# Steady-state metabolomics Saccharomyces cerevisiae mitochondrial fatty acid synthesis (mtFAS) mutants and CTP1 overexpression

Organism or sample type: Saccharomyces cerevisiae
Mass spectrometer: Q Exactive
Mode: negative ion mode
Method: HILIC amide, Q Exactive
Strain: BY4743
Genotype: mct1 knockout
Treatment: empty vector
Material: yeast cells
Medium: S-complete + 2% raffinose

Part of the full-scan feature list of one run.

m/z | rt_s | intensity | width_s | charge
82.030 | 126 | 5.5e6 | 5 | -
117.021 | 126 | 4.3e6 | 2 | -
106.045 | 126 | 3.4e6 | 2 | -
107.038 | 126 | 3.2e6 | 6 | -
135.031 | 126 | 3.2e6 | 7 | -
146.056 | 126 | 2.9e6 | 7 | -
108.040 | 126 | 2.2e6 | 2 | -
177.042 | 126 | 2.2e6 | 2 | -
102.010 | 126 | 2.2e6 | 3 | -
133.016 | 126 | 1.7e6 | 6 | -
154.041 | 126 | 1.6e6 | 9 | -
224.058 | 126 | 1.5e6 | 6 | -
147.031 | 126 | 7.2e6 | 3 | -
81.046 | 126 | 4.7e6 | 14 | -
141.021 | 126 | 3.5e6 | 3 | -
118.005 | 126 | 2.9e6 | 2 | -
156.032 | 126 | 1.7e6 | 10 | -
145.060 | 126 | 1.6e6 | 16 | -
183.031 | 126 | 1.6e6 | 3 | -
173.066 | 126 | 1.5e6 | 13 | -
167.036 | 126 | 1.4e6 | 13 | -
140.026 | 126 | 1.4e6 | 7 | -
185.058 | 126 | 1.3e6 | 9 | -
480.164 | 126 | 3.8e6 | 3 | -
359.074 | 127 | 1.4e6 | 2 | -
433.307 | 127 | 1.0e7 | 3 | 1
337.096 | 127 | 6.9e6 | 1 | -
285.207 | 127 | 6.8e6 | 3 | 1
165.056 | 127 | 5.5e6 | 3 | -
211.098 | 127 | 4.4e6 | 2 | -
235.088 | 127 | 4.2e6 | 3 | -
167.108 | 127 | 3.0e6 | 3 | -
459.311 | 127 | 2.9e6 | 4 | 1
367.179 | 127 | 2.4e6 | 3 | -
229.181 | 127 | 2.3e6 | 3 | -
431.291 | 127 | 2.1e6 | 3 | -
144.046 | 127 | 1.8e6 | 2 | -
134.047 | 127 | 1.8e6 | 11 | -
296.126 | 127 | 1.6e6 | 3 | -
580.187 | 127 | 1.5e6 | 4 | -
116.051 | 127 | 1.5e6 | 4 | -
160.088 | 127 | 1.4e6 | 11 | -
349.215 | 127 | 1.4e6 | 3 | -
399.179 | 127 | 1.4e6 | 2 | -
121.030 | 127 | 3.3e6 | 2 | -
159.103 | 127 | 2.8e6 | 2 | -
171.103 | 127 | 2.4e6 | 3 | -
183.093 | 127 | 2.4e6 | 3 | -
261.070 | 127 | 2.3e6 | 2 | -
199.134 | 127 | 1.9e6 | 4 | -
443.316 | 128 | 3.5e6 | 4 | -
443.171 | 128 | 3.2e6 | 3 | -
337.123 | 128 | 3.0e6 | 3 | -
445.187 | 128 | 1.9e6 | 3 | -
465.145 | 128 | 1.5e6 | 3 | -
275.069 | 128 | 3.2e6 | 3 | -
172.041 | 128 | 3.1e6 | 4 | -
121.030 | 128 | 2.2e6 | 2 | -
361.106 | 128 | 1.4e6 | 4 | -
303.138 | 128 | 3.6e6 | 3 | 1
167.062 | 128 | 1.4e6 | 2 | -
225.008 | 128 | 1.4e6 | 3 | -
725.425 | 128 | 5.9e6 | 3 | 1
82.030 | 128 | 5.5e6 | 3 | -
480.298 | 128 | 2.8e6 | 5 | -
329.233 | 128 | 2.4e6 | 4 | -
723.409 | 128 | 2.4e6 | 3 | -
567.350 | 128 | 2.2e6 | 4 | -
281.248 | 128 | 2.2e6 | 4 | -
807.503 | 128 | 2.2e6 | 4 | 1
336.045 | 128 | 2.1e6 | 3 | -
91.034 | 128 | 2.0e6 | 15 | -
331.249 | 128 | 1.8e6 | 3 | -
771.529 | 128 | 1.7e6 | 3 | 1
355.176 | 128 | 1.7e6 | 3 | -
686.477 | 128 | 1.6e6 | 4 | -
197.072 | 128 | 1.3e6 | 5 | -
464.278 | 129 | 3.6e6 | 4 | 1
788.545 | 129 | 1.3e6 | 3 | 1
83.025 | 129 | 9.5e6 | 1 | -
566.346 | 130 | 7.6e6 | 3 | -
581.365 | 130 | 5.5e6 | 4 | -
435.251 | 130 | 3.3e6 | 4 | 1
492.309 | 130 | 1.9e6 | 4 | -
121.041 | 130 | 8.8e6 | 6 | -
97.041 | 130 | 6.6e6 | 4 | -
82.041 | 130 | 5.7e6 | 1 | -
137.036 | 130 | 5.2e6 | 2 | -
98.025 | 130 | 4.7e6 | 2 | -
125.036 | 130 | 4.3e6 | 2 | -
135.068 | 130 | 4.1e6 | 1 | -
166.062 | 130 | 3.7e6 | 2 | -
139.051 | 130 | 3.6e6 | 2 | -
178.062 | 130 | 3.4e6 | 4 | -
138.031 | 130 | 3.1e6 | 1 | -
154.062 | 130 | 2.9e6 | 1 | -
591.280 | 130 | 2.8e6 | 3 | -
151.052 | 130 | 2.6e6 | 10 | -
180.078 | 130 | 2.5e6 | 3 | -
193.073 | 130 | 2.3e6 | 1 | -
127.052 | 130 | 2.2e6 | 2 | -
113.036 | 130 | 2.2e6 | 2 | -
192.078 | 130 | 2.0e6 | 2 | -
163.052 | 130 | 2.0e6 | 7 | -
140.047 | 130 | 2.0e6 | 1 | -
112.041 | 130 | 1.8e6 | 1 | -
618.308 | 130 | 1.6e6 | 4 | -
153.067 | 130 | 1.6e6 | 3 | -
98.036 | 130 | 1.6e6 | 2 | -
207.089 | 130 | 1.5e6 | 2 | -
126.031 | 130 | 1.4e6 | 1 | -
168.078 | 130 | 1.4e6 | 2 | -
141.067 | 130 | 1.4e6 | 3 | -
98.956 | 130 | 1.3e6 | 5 | -
590.277 | 131 | 9.4e6 | 3 | -
554.310 | 131 | 4.8e6 | 5 | -
558.331 | 131 | 4.1e6 | 3 | -
408.223 | 131 | 2.7e6 | 4 | -
943.580 | 131 | 2.4e6 | 3 | 1
519.320 | 132 | 3.0e6 | 4 | -
559.334 | 132 | 1.4e6 | 3 | -
540.317 | 133 | 2.2e6 | 5 | -
424.247 | 133 | 1.6e6 | 2 | -
433.236 | 133 | 1.6e6 | 2 | -
568.326 | 133 | 1.5e6 | 1 | -
273.089 | 133 | 6.4e6 | 10 | 1
101.025 | 133 | 3.3e6 | 9 | -
528.286 | 133 | 3.1e6 | 2 | 1
526.315 | 133 | 2.9e6 | 2 | 1
509.299 | 133 | 2.5e6 | 3 | 1
85.030 | 133 | 1.7e6 | 8 | -
113.025 | 134 | 1.4e6 | 9 | -
343.140 | 134 | 1.1e7 | 8 | 1
340.140 | 134 | 7.6e6 | 10 | 1
357.155 | 134 | 6.3e6 | 4 | 1
333.111 | 134 | 6.1e6 | 1 | 1
397.059 | 134 | 5.2e6 | 2 | -
277.123 | 134 | 2.9e6 | 3 | -
291.100 | 134 | 2.4e6 | 9 | -
337.096 | 134 | 1.9e6 | 1 | -
135.971 | 134 | 1.8e6 | 2 | -
134.895 | 135 | 1.0e7 | 1 | -
136.892 | 135 | 3.0e6 | 2 | -
82.954 | 135 | 1.8e6 | 2 | -
297.148 | 136 | 1.9e6 | 11 | -
241.073 | 136 | 3.4e6 | 12 | -
117.046 | 136 | 2.8e6 | 15 | -
82.030 | 136 | 5.9e6 | 2 | -
82.041 | 136 | 4.2e6 | 4 | -
203.094 | 136 | 3.1e6 | 15 | -
164.083 | 136 | 2.6e6 | 13 | -
396.215 | 136 | 1.8e6 | 11 | -
219.089 | 136 | 1.7e6 | 19 | -
124.015 | 137 | 2.0e6 | 3 | -
199.099 | 137 | 1.6e6 | 12 | -
136.892 | 137 | 5.5e6 | 2 | -
254.105 | 138 | 1.6e6 | 9 | -
188.083 | 138 | 1.6e6 | 12 | -
246.100 | 138 | 1.4e6 | 8 | -
397.059 | 138 | 1.4e6 | 2 | -
473.218 | 139 | 1.9e6 | 7 | -
82.041 | 139 | 4.4e6 | 1 | -
136.892 | 140 | 4.1e6 | 1 | -
82.041 | 141 | 4.8e6 | 2 | -
173.083 | 141 | 9.1e6 | 15 | -
120.061 | 141 | 1.6e6 | 17 | -
132.061 | 142 | 2.5e6 | 16 | -
92.034 | 142 | 1.6e6 | 15 | -
121.028 | 142 | 3.2e6 | 2 | -
297.142 | 142 | 1.6e6 | 2 | -
82.041 | 143 | 5.3e6 | 2 | -
81.046 | 144 | 3.9e6 | 10 | -
136.892 | 144 | 7.4e6 | 1 | -
135.971 | 144 | 2.3e6 | 2 | -
255.233 | 144 | 2.1e6 | 2 | -
131.072 | 144 | 1.7e6 | 2 | -
106.046 | 145 | 1.4e6 | 4 | -
96.057 | 146 | 7.3e6 | 11 | -
82.041 | 146 | 7.0e6 | 3 | -
82.030 | 146 | 6.7e6 | 7 | -
108.057 | 146 | 5.2e6 | 13 | -
81.046 | 146 | 4.6e6 | 6 | -
165.078 | 146 | 2.9e6 | 15 | -
160.071 | 146 | 1.9e6 | 11 | -
123.068 | 146 | 1.6e6 | 6 | -
145.060 | 146 | 1.3e6 | 17 | -
204.089 | 146 | 3.4e6 | 20 | -
161.083 | 146 | 8.5e6 | 20 | -
82.041 | 146 | 6.3e6 | 1 | -
158.073 | 146 | 4.6e6 | 16 | -
195.068 | 146 | 3.0e6 | 11 | -
110.073 | 146 | 1.8e6 | 12 | -
187.099 | 147 | 2.4e6 | 13 | -
218.105 | 147 | 2.0e6 | 12 | -
294.111 | 147 | 1.6e6 | 2 | -
134.047 | 147 | 1.7e6 | 7 | -
200.094 | 147 | 9.9e6 | 8 | -
212.094 | 147 | 7.1e6 | 17 | -
174.079 | 147 | 6.9e6 | 11 | -
188.094 | 147 | 6.1e6 | 3 | -
